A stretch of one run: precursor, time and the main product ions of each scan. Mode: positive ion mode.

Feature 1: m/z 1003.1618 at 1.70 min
496.335 91
591.356 152
790.585 1000
991.666 122
992.670 126

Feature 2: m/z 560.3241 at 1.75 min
104.107 186
124.999 110
184.073 708
339.288 98
501.237 1000
504.344 148
522.355 102
558.519 41

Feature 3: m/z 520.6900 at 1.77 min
104.107 155
124.999 56
184.072 1000
407.337 63
424.360 63
429.317 939
459.248 48
461.255 96
485.265 61
496.340 138
502.329 216
504.349 49
518.322 135

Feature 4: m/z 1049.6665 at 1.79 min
504.343 71
522.354 686
1043.701 1000

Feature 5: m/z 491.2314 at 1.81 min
133.084 53
151.095 56
165.029 81
177.114 50
183.042 158
195.122 1000
229.000 224
363.310 789
379.101 48
380.336 365
417.159 47
435.168 432
491.231 76

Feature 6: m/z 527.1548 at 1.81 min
124.999 63
184.073 1000
339.288 137
445.271 64
504.344 407
522.354 836

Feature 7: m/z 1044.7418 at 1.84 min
184.073 88
504.344 58
505.347 64
522.355 1000
523.359 959
625.454 58
626.457 82
702.536 104
1041.353 116

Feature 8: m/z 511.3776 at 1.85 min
124.999 43
184.073 1000
185.076 246
493.347 119

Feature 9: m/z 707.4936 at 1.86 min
459.279 141
658.510 473
707.490 1000

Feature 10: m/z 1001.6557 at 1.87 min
522.354 1000
723.462 467
1001.659 526

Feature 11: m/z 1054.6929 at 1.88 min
504.343 30
522.353 599
532.335 39
533.338 36
544.335 74
545.336 48
723.464 35
1001.660 342
1043.700 165
1044.709 24
1054.684 1000

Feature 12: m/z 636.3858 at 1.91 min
133.085 59
177.111 54
184.072 822
415.252 436
614.482 1000

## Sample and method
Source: Mus musculus
Material: plasma
Treatment: maternal control diet plus BPA
Time: 10 months
Dataset: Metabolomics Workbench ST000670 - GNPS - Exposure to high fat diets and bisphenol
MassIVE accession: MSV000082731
